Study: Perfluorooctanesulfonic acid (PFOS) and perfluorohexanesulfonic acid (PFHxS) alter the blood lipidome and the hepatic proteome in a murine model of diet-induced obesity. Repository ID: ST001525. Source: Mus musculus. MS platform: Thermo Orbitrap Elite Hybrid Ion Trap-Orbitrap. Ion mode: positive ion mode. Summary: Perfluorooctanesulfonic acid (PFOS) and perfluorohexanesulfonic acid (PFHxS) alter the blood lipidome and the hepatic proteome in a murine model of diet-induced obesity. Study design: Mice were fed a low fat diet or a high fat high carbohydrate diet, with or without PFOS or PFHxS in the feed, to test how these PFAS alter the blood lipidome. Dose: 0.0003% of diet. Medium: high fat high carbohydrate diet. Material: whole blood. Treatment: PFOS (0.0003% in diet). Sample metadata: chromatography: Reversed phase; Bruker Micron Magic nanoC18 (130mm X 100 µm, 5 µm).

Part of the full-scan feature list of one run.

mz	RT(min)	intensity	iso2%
539.267	21.18	1.0e3	-
644.316	21.23	1.8e3	-
534.312	21.23	1.8e3	-
517.286	21.23	8.5e2	-
649.271	21.27	7.0e2	-
453.343	21.31	9.1e2	-
624.380	21.31	7.4e2	-
560.328	21.33	4.5e3	-
543.301	21.35	5.2e3	-
477.230	21.35	7.4e2	-
625.283	21.38	1.1e3	-
452.870	21.40	1.8e3	-
832.821	21.40	1.0e3	-
687.200	21.49	1.3e3	-
373.105	21.49	1.3e3	-
523.132	21.52	1.5e3	-
872.818	21.52	7.2e2	-
432.885	21.61	1.1e4	43
452.870	21.61	4.2e3	-
454.867	21.61	3.5e3	-
450.873	21.61	2.1e3	-
456.865	21.61	1.4e3	-
436.880	21.61	1.1e3	-
392.288	21.64	7.2e2	-
428.891	21.67	6.5e3	-
579.122	21.67	2.4e3	-
667.176	21.71	6.2e3	-
431.892	21.71	1.4e3	-
430.914	21.73	2.4e3	-
815.214	21.73	1.7e3	-
582.103	21.73	9.0e2	-
617.137	21.73	7.5e2	-
728.337	21.76	3.3e3	-
580.105	21.76	2.6e3	-
733.293	21.76	1.4e3	-
405.210	21.76	1.1e3	-
745.364	21.76	1.1e3	-
653.143	21.76	1.1e3	-
391.225	21.76	1.0e3	-
755.274	21.76	9.4e2	-
379.916	21.76	9.2e2	-
449.121	21.76	8.7e2	-
596.154	21.81	1.8e3	-
431.092	21.81	1.3e3	-
454.970	21.81	1.1e3	-
711.311	21.81	1.0e3	-
443.141	21.81	8.7e2	-
485.043	21.81	8.4e2	-
356.085	21.81	8.4e2	-
374.102	21.81	7.4e2	-
447.123	21.85	3.0e3	-
356.073	21.85	2.7e3	-
651.145	21.85	2.6e3	-
578.338	21.85	2.0e3	-
381.022	21.85	1.6e3	-
561.312	21.85	1.3e3	-
583.294	21.85	1.2e3	-
607.210	21.85	1.2e3	-
750.319	21.85	1.0e3	-
550.217	21.85	1.0e3	-
545.317	21.85	7.7e2	-
481.262	21.85	7.5e2	-
375.095	21.85	7.4e2	-
590.945	21.85	7.0e2	-
369.122	21.90	1.0e3	-
394.301	21.90	8.7e2	-
426.953	21.90	7.7e2	-
355.085	21.92	5.1e3	-
477.231	21.92	1.5e3	-
688.342	21.92	1.3e3	-
587.327	21.96	7.5e3	-
499.275	21.96	3.1e3	-
521.257	21.96	2.9e3	-
565.283	21.96	2.8e3	-
543.301	21.96	2.6e3	-
605.357	21.96	2.5e3	-
455.249	21.96	1.2e3	-
669.309	21.96	1.2e3	-
417.209	21.96	9.2e2	-
798.469	21.96	8.4e2	-
350.987	21.96	7.0e2	-
685.845	22.02	6.9e2	-
469.329	22.05	8.5e2	-
613.340	22.10	9.4e3	6
503.306	22.13	8.9e2	-
454.867	22.30	1.7e3	-
413.238	22.30	1.1e3	-
421.752	22.30	7.5e2	-
430.888	22.32	7.4e3	-
432.885	22.32	6.5e3	-
428.891	22.32	4.2e3	-
434.882	22.32	2.6e3	-
594.852	22.36	8.3e2	-
357.698	22.39	7.8e2	-
772.363	22.42	1.2e3	-
622.364	22.47	1.7e3	-
605.338	22.47	9.7e2	-
424.229	22.47	8.4e2	-
543.301	22.50	5.0e3	-
565.283	22.50	4.1e3	-
609.309	22.50	3.6e3	-
521.257	22.50	3.3e3	-
357.167	22.50	1.6e3	-
360.175	22.50	1.4e3	-
469.329	22.50	7.7e2	-
516.302	22.50	7.1e2	-
461.877	22.50	7.1e2	-
499.275	22.53	3.2e3	-
453.344	22.53	1.4e3	-
455.249	22.53	1.3e3	-
391.194	22.53	8.7e2	-
631.354	22.56	5.5e3	-
477.230	22.56	1.1e3	-
648.380	22.60	8.0e3	-
635.385	22.62	9.9e3	-
657.367	22.62	5.7e3	-
525.288	22.62	1.2e3	-
503.306	22.62	1.1e3	-
481.262	22.62	8.2e2	-
430.888	22.68	6.4e3	-
432.885	22.68	5.5e3	49
428.891	22.68	3.7e3	-
452.870	22.68	1.8e3	-
446.744	22.68	9.9e2	-
507.101	22.68	9.7e2	-
459.280	22.68	9.5e2	-
435.251	22.70	2.9e3	-
515.891	22.70	2.1e3	-
443.765	22.70	1.9e3	-
886.522	22.70	7.8e2	-
446.242	22.77	1.8e3	-
457.233	22.80	1.4e3	-
454.756	22.80	9.9e2	-
869.495	22.80	7.6e2	-
432.091	22.82	1.6e3	-
413.077	22.86	5.3e3	-
653.142	22.86	1.2e3	-
743.193	22.86	9.6e2	-
434.882	22.88	2.8e3	-
647.158	22.95	3.7e3	-
625.176	22.95	1.5e3	-
414.080	22.95	1.4e3	-
666.390	22.95	1.4e3	-
587.327	22.98	6.5e3	-
565.283	22.98	4.9e3	-
543.301	22.98	4.9e3	-
609.309	22.98	4.6e3	-
360.207	22.98	4.4e3	-
382.189	22.98	3.4e3	-
371.198	22.98	3.3e3	-
499.275	22.98	2.2e3	-
521.257	22.98	2.1e3	-
379.711	22.98	2.0e3	-
604.354	22.98	1.8e3	-
560.328	22.98	1.7e3	-
368.720	23.02	3.5e3	-
379.180	23.02	2.1e3	-
455.249	23.02	9.8e2	-
430.888	23.04	8.9e3	-
432.885	23.04	6.6e3	45
428.891	23.04	4.6e3	-
452.870	23.04	3.6e3	-
454.867	23.04	3.1e3	-
450.873	23.04	1.7e3	-
377.233	23.04	1.4e3	-
436.880	23.04	8.1e2	-
457.264	23.07	4.8e3	-
476.769	23.07	1.7e3	-
476.238	23.07	1.4e3	-
692.406	23.09	5.8e3	-
479.246	23.09	2.4e3	-
468.255	23.09	2.2e3	-
525.288	23.09	1.2e3	-
547.332	23.09	9.7e2	-
503.306	23.09	9.6e2	-
696.438	23.13	1.2e4	10
679.411	23.13	4.6e3	-
465.778	23.13	3.1e3	-
701.393	23.13	3.0e3	-
474.291	23.19	1.6e3	-
930.548	23.19	8.8e2	-
466.279	23.23	1.5e3	-
432.885	23.25	5.5e3	-
428.891	23.25	3.6e3	-
452.870	23.25	2.3e3	-
566.428	23.28	1.5e3	-
450.873	23.28	8.3e2	-
815.214	23.30	6.2e3	-
495.197	23.37	1.2e3	-
473.215	23.37	1.0e3	-
479.278	23.46	1.1e4	-
501.260	23.46	7.8e3	-
763.432	23.46	7.8e3	7
382.220	23.46	6.7e3	-
785.414	23.46	6.6e3	-
587.327	23.46	6.6e3	-
390.733	23.46	6.3e3	-
609.309	23.46	5.6e3	-
404.202	23.46	5.6e3	-
653.335	23.46	5.4e3	-
393.211	23.46	5.0e3	-
631.353	23.46	5.0e3	-
543.301	23.46	3.4e3	-
565.283	23.46	3.3e3	-
648.380	23.46	3.3e3	-
399.246	23.46	3.1e3	-
401.724	23.46	3.0e3	-
401.193	23.46	2.5e3	-
781.443	23.46	1.2e3	-
737.417	23.46	1.1e3	-
611.161	23.46	1.0e3	-
552.229	23.46	9.5e2	-
455.171	23.46	8.6e2	-
710.417	23.46	8.1e2	-
527.769	23.46	7.9e2	-
693.390	23.46	7.6e2	-
487.791	23.51	8.8e3	-
490.269	23.51	4.7e3	-
498.782	23.51	4.0e3	-
633.142	23.51	3.3e3	-
498.251	23.51	2.0e3	-
538.760	23.51	1.2e3	-
974.574	23.51	7.4e2	-
496.304	23.55	3.4e3	-
481.262	23.55	1.1e3	-
519.256	23.55	8.1e2	-
740.464	23.57	8.0e3	15
601.356	23.57	6.1e3	-
736.432	23.57	4.1e3	-
370.735	23.57	1.3e3	-
547.332	23.57	1.3e3	-
569.315	23.57	1.3e3	-
536.282	23.57	1.1e3	-
957.547	23.57	1.1e3	-
525.288	23.57	1.1e3	-
564.359	23.57	7.4e2	-
381.727	23.57	7.3e2	-
723.437	23.60	2.7e3	-
745.419	23.60	2.4e3	-
362.222	23.60	1.5e3	-
613.340	23.60	1.3e3	-
591.359	23.60	1.2e3	-
472.114	23.60	1.1e3	-
803.425	23.60	1.0e3	-
382.189	23.60	8.7e2	-
759.398	23.60	7.5e2	-
384.204	23.60	7.2e2	-
431.092	23.66	1.3e3	-
592.354	23.66	7.1e2	-
430.888	23.68	1.0e4	85
428.891	23.68	5.3e3	-
452.870	23.68	3.8e3	-
434.882	23.68	3.7e3	-
454.867	23.68	2.7e3	-
450.873	23.68	2.0e3	-
815.214	23.68	1.6e3	-
456.864	23.68	1.4e3	-
436.880	23.68	8.6e2	-
443.273	23.73	1.1e3	-
552.260	23.73	9.2e2	-
847.451	23.78	1.1e3	-
563.251	23.78	9.1e2	-
520.795	23.81	9.4e3	-
512.282	23.81	9.3e3	-
520.264	23.81	4.1e3	-
825.469	23.81	1.8e3	-
541.771	23.81	8.5e2	-
518.317	23.83	7.1e3	-
523.774	23.83	5.5e3	-
648.380	23.83	2.2e3	-
561.275	23.83	1.0e3	-
1018.600	23.83	9.2e2	-
528.250	23.83	8.3e2	-
606.871	23.83	7.7e2	-
824.484	23.85	8.0e3	8
404.233	23.85	6.6e3	-
631.353	23.85	4.3e3	-
423.206	23.85	2.4e3	-
558.295	23.85	1.5e3	-
549.782	23.85	1.5e3	-
652.873	23.85	7.0e2	-
693.409	23.85	6.9e2	-
412.746	23.88	7.9e3	-
426.215	23.88	6.6e3	-
415.224	23.88	4.9e3	-
423.737	23.88	4.2e3	-
653.335	23.88	3.8e3	-
697.361	23.88	3.6e3	-
587.327	23.88	3.4e3	-
675.379	23.88	3.4e3	-
807.458	23.88	3.2e3	-
421.259	23.88	3.1e3	-
829.440	23.88	2.6e3	-
569.286	23.88	1.0e3	-
502.795	23.88	9.5e2	-
571.764	23.88	9.1e2	-
443.141	23.88	7.9e2	-
605.357	23.88	7.0e2	-
620.872	23.88	7.0e2	-
523.272	23.90	1.0e4	-
560.773	23.90	2.1e3	-
574.242	23.90	1.6e3	-
541.269	23.90	1.4e3	-
608.847	23.90	1.4e3	-
610.312	23.90	1.1e3	-
477.184	23.90	1.1e3	-
571.234	23.90	1.0e3	-
633.338	23.90	8.3e2	-
395.226	23.95	9.2e2	-
784.490	23.99	3.0e3	-
447.123	24.01	2.6e3	-
384.235	24.01	1.3e3	-
767.463	24.01	1.2e3	-
406.217	24.01	1.1e3	-
635.385	24.01	1.0e3	-
555.173	24.01	7.8e2	-
392.749	24.04	1.1e3	-
652.412	24.04	7.6e2	-
597.152	24.04	7.1e2	-
542.808	24.14	1.0e4	-
540.330	24.14	9.2e3	-
542.277	24.14	5.2e3	-
891.477	24.14	1.1e3	-
545.286	24.16	1.2e4	-
869.495	24.16	1.8e3	-
580.811	24.16	1.3e3	-
583.288	24.16	1.3e3	-
593.777	24.16	1.2e3	-
571.795	24.23	2.1e3	-
596.255	24.23	1.3e3	-
720.409	24.23	7.7e2	-
434.759	24.26	5.9e3	-
426.246	24.26	4.1e3	-
437.237	24.26	2.8e3	-
448.228	24.26	2.6e3	-
868.511	24.26	2.2e3	-
445.750	24.26	2.0e3	-
563.282	24.26	1.9e3	-
851.484	24.26	1.4e3	-
574.273	24.26	1.4e3	-
585.264	24.26	6.9e2	-
580.309	24.29	2.7e3	-
582.786	24.29	2.1e3	-
443.273	24.29	2.1e3	-
360.033	24.29	1.3e3	-
591.300	24.29	1.2e3	-
434.882	24.34	2.9e3	-
382.015	24.34	9.1e2	-
650.396	24.34	9.1e2	-
431.892	24.34	8.7e2	-
431.225	24.37	2.5e3	-
828.516	24.37	1.3e3	-
406.249	24.37	8.4e2	-
414.762	24.41	1.3e3	-
824.485	24.41	8.5e2	-
564.821	24.46	1.1e4	-
562.343	24.46	9.6e3	-
913.521	24.46	1.8e3	-
572.276	24.50	7.0e2	-
567.299	24.52	1.1e4	-
564.290	24.52	5.9e3	-
935.504	24.52	1.0e3	-
594.811	24.52	9.3e2	-
604.799	24.56	3.4e3	-
602.322	24.56	3.0e3	-
618.268	24.56	2.0e3	-
585.797	24.56	1.7e3	-
615.260	24.56	1.3e3	-
610.835	24.56	1.1e3	-
612.782	24.56	1.1e3	-
450.873	24.56	9.2e2	-
593.809	24.58	3.9e3	-
613.313	24.58	1.9e3	-
615.791	24.58	1.7e3	-
607.277	24.58	1.0e3	-
467.764	24.62	2.0e3	-
596.286	24.62	1.5e3	-
763.432	24.62	1.1e3	-
465.788	24.62	8.5e2	-
456.772	24.64	5.3e3	-
448.259	24.64	4.5e3	-
585.295	24.64	3.2e3	-
459.250	24.64	2.5e3	-
467.233	24.64	1.0e3	-
470.241	24.67	2.0e3	-
958.551	24.67	9.3e2	-
677.897	24.67	9.2e2	-
780.459	24.67	8.7e2	-
607.779	24.67	7.1e2	-
721.351	24.74	2.1e3	-
1001.573	24.74	1.6e3	-
428.261	24.74	1.2e3	-
594.289	24.74	1.2e3	-
584.357	24.78	1.1e4	-
586.304	24.78	5.6e3	-
436.775	24.78	1.4e3	-
616.824	24.78	9.8e2	-
979.530	24.78	9.6e2	-
609.265	24.78	9.5e2	-
537.858	24.78	8.8e2	-
